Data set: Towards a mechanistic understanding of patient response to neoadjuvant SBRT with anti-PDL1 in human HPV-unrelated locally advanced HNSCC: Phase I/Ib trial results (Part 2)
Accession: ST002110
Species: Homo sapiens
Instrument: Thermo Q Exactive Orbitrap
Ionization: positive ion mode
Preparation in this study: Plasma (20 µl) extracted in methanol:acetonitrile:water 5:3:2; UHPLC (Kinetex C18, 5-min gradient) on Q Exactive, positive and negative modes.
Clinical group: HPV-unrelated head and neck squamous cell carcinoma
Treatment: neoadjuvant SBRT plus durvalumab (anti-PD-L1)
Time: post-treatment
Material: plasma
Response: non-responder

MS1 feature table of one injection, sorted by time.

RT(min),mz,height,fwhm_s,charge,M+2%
3.74,276.878,7.0e3,2,-,-
3.74,222.868,6.9e3,2,-,-
3.74,137.096,6.9e3,2,-,-
3.74,141.102,6.9e3,2,-,-
3.74,135.067,6.8e3,2,-,-
3.74,223.884,6.7e3,3,-,-
3.74,128.107,6.7e3,1,-,-
3.74,389.973,6.5e3,3,-,-
3.74,171.943,6.4e3,3,-,-
3.74,106.039,6.3e3,6,-,-
3.74,155.154,6.2e3,3,-,-
3.74,164.143,6.1e3,2,-,-
3.74,746.508,6.0e3,2,-,-
3.74,163.907,5.7e3,2,-,-
3.74,90.091,5.7e3,2,-,-
3.74,174.127,5.6e3,2,-,-
3.74,796.582,5.6e3,2,-,-
3.74,132.987,5.5e3,2,-,-
3.74,139.086,5.5e3,1,-,-
3.74,182.154,5.4e3,2,-,-
3.74,431.352,5.3e3,2,-,-
3.74,142.900,5.2e3,4,-,-
3.74,178.122,5.2e3,1,-,-
3.74,258.980,5.1e3,3,-,-
3.74,200.859,5.1e3,5,-,-
3.74,254.823,5.1e3,5,-,-
3.74,781.053,5.0e3,7,-,-
3.74,766.572,4.9e3,4,-,-
3.74,112.896,4.9e3,2,-,-
3.74,816.586,4.8e3,2,-,-
3.74,139.123,4.8e3,2,-,-
3.74,189.962,4.8e3,3,-,-
3.74,143.154,4.8e3,2,-,-
3.74,359.240,4.7e3,6,-,-
3.74,129.102,4.7e3,1,-,-
3.74,125.107,4.6e3,2,-,-
3.74,550.627,4.6e3,5,-,-
3.74,369.428,4.5e3,2,-,-
3.74,916.525,4.4e3,2,-,-
3.74,151.123,4.3e3,5,-,-
3.74,728.518,4.3e3,2,-,-
3.74,453.333,4.3e3,3,-,-
3.74,87.092,4.2e3,5,-,-
3.74,225.915,4.2e3,3,-,-
3.74,73.076,4.2e3,5,-,-
3.74,192.138,4.0e3,2,-,-
3.74,752.519,3.8e3,6,-,-
3.74,137.948,3.8e3,5,-,-
3.74,906.495,3.8e3,2,-,-
3.74,115.123,3.7e3,2,-,-
3.74,225.881,3.6e3,2,-,-
3.74,280.821,3.4e3,3,-,-
3.74,112.112,3.3e3,3,-,-
3.74,767.540,3.1e3,9,-,-
3.74,156.138,2.9e3,3,-,-
3.74,214.836,2.7e3,3,-,-
3.74,558.295,2.5e3,3,-,-
3.74,868.538,2.3e3,5,-,-
3.74,764.577,2.2e3,2,-,-
3.75,230.248,8.3e4,2,1,-
3.75,304.299,8.1e4,2,-,-
3.75,725.556,2.8e4,4,1,-
3.75,173.201,2.7e4,2,-,-
3.75,194.154,2.2e4,3,-,-
3.75,796.524,1.6e4,3,1,-
3.75,184.170,1.2e4,2,-,-
3.75,226.216,1.0e4,2,-,-
3.75,108.081,9.7e3,2,-,-
3.75,225.138,9.6e3,2,-,-
3.75,94.065,9.3e3,3,-,-
3.75,610.309,6.3e3,2,-,-
3.75,70.065,6.0e3,2,-,-
3.75,793.549,5.2e3,2,-,-
3.75,697.525,5.1e3,2,-,-
3.75,206.952,4.8e3,2,-,-
3.75,872.538,4.0e3,2,-,-
3.75,751.573,3.5e3,3,-,-
3.75,835.664,2.4e3,8,-,-
3.76,100.112,8.0e4,2,-,-
3.76,140.068,5.3e4,2,-,-
3.76,542.321,4.3e4,5,1,-
3.76,332.331,3.6e4,2,-,-
3.76,258.279,2.5e4,2,-,-
3.76,284.331,2.2e4,4,-,-
3.76,256.299,1.2e4,2,-,-
3.76,568.337,7.1e3,13,-,-
3.77,117.138,3.3e4,1,-,-
3.77,192.062,8.6e4,3,-,-
3.78,423.251,4.6e4,2,-,-
3.78,204.020,2.6e5,3,-,-
3.78,518.321,6.4e4,2,-,-
3.78,153.033,5.1e4,2,-,-
3.79,94.545,3.0e5,3,-,-
3.79,114.558,2.7e5,2,-,-
3.79,94.547,2.2e5,2,-,-
3.79,82.537,2.0e5,7,-,-
3.79,123.049,2.0e5,3,-,-
3.79,343.924,1.4e5,5,-,-
3.79,125.038,1.1e5,3,-,-
3.79,288.159,8.2e4,1,-,-
3.79,295.648,8.0e4,2,-,-
3.79,164.067,3.4e5,7,-,-
3.79,208.039,3.3e5,7,-,-
3.79,99.013,2.9e5,1,-,-
3.79,701.559,2.8e5,4,-,-
3.79,116.517,2.7e5,4,-,-
3.79,104.030,2.3e5,5,-,-
3.79,185.988,2.2e5,2,-,-
3.79,86.559,2.1e5,4,-,-
3.79,104.008,1.9e5,5,-,-
3.79,546.354,1.8e5,5,-,-
3.79,341.923,1.7e5,4,-,-
3.79,289.631,1.7e5,4,-,-
3.79,129.524,1.7e5,4,-,-
3.79,544.338,1.5e5,4,-,-
3.79,398.762,1.5e5,2,-,-
3.79,186.000,1.5e5,3,-,-
3.79,129.536,1.4e5,2,-,-
3.79,834.600,8.8e4,1,-,-
3.79,72.990,8.4e4,1,-,-
3.80,785.588,2.2e5,5,-,-
3.80,482.323,2.0e5,3,-,-
3.80,142.967,1.3e5,7,-,-
3.81,317.659,2.8e5,3,-,-
3.81,400.265,2.4e5,4,-,-
3.81,180.044,2.0e5,6,-,-
3.81,418.747,2.0e5,4,-,-
3.81,311.162,1.7e5,5,-,-
3.81,224.992,1.7e5,4,-,-
3.81,379.242,1.7e5,4,-,-
3.81,204.011,1.6e5,7,-,-
3.81,216.986,1.5e5,2,-,-
3.81,331.675,1.5e5,3,-,-
3.81,806.568,1.4e5,3,-,-
3.81,675.543,1.4e5,4,-,-
3.81,161.995,1.3e5,4,-,-
3.81,104.955,1.1e5,3,-,-
3.81,149.953,3.5e5,17,-,-
3.81,167.986,3.1e5,5,-,-
3.81,288.640,2.7e5,3,-,-
3.81,182.962,2.5e5,10,-,-
3.81,419.755,2.1e5,4,-,-
3.81,240.099,1.8e5,4,-,-
3.81,378.242,1.8e5,6,-,-
3.81,298.145,1.8e5,2,-,-
3.81,90.006,1.7e5,2,-,-
3.81,108.523,1.4e5,9,-,-
3.81,108.525,1.4e5,3,-,-
3.81,137.964,1.3e5,4,-,-
3.81,174.983,1.2e5,2,-,-
3.81,124.041,1.1e5,4,-,-
3.82,408.247,3.3e5,4,-,-
3.82,407.748,3.2e5,3,-,-
3.82,289.132,3.2e5,4,-,-
3.82,131.023,1.8e5,5,-,-
3.82,125.964,1.7e5,3,-,-
3.82,186.943,1.6e5,6,-,-
3.82,184.073,1.6e5,5,-,-
3.82,103.011,1.5e5,6,-,-
3.82,146.989,1.4e5,11,-,-
3.82,125.955,1.2e5,3,-,-
3.82,214.014,1.2e5,5,-,-
3.82,95.003,1.2e5,5,-,-
3.82,94.005,1.1e5,3,-,-
3.82,756.553,1.0e5,4,-,-
3.82,211.010,3.5e5,6,-,-
3.82,401.763,3.3e5,4,-,-
3.82,100.956,3.2e5,11,-,-
3.82,118.028,3.1e5,9,-,-
3.82,221.993,2.9e5,7,-,-
3.82,297.645,2.7e5,5,-,-
3.82,196.993,2.5e5,23,-,-
3.82,488.960,2.4e5,5,-,-
3.82,311.661,2.4e5,4,-,-
3.82,131.021,2.3e5,4,-,-
3.82,121.958,2.3e5,8,-,-
3.82,342.015,2.0e5,5,-,-
3.82,123.532,2.0e5,5,-,-
3.82,122.964,1.8e5,5,-,-
3.82,808.583,1.7e5,3,-,-
3.82,179.991,1.7e5,9,-,-
3.82,482.984,1.6e5,8,-,-
3.82,315.929,1.6e5,6,-,-
3.82,420.763,1.6e5,5,-,-
3.82,141.951,1.6e5,6,-,-
3.82,367.991,1.6e5,6,-,-
3.82,523.009,1.6e5,4,-,-
3.82,108.961,1.5e5,5,-,-
3.82,702.562,1.5e5,3,-,-
3.82,379.742,1.4e5,4,-,-
3.82,105.963,1.3e5,17,-,-
3.82,330.876,1.1e5,12,-,-
3.82,521.955,1.1e5,4,-,-
3.82,115.527,9.1e4,3,-,-
3.83,187.007,2.0e5,8,-,-
3.83,519.958,1.8e5,5,-,-
3.83,343.285,1.7e5,5,-,-
3.83,134.032,1.6e5,8,-,-
3.83,177.087,1.4e5,10,-,-
3.83,123.955,1.3e5,7,-,-
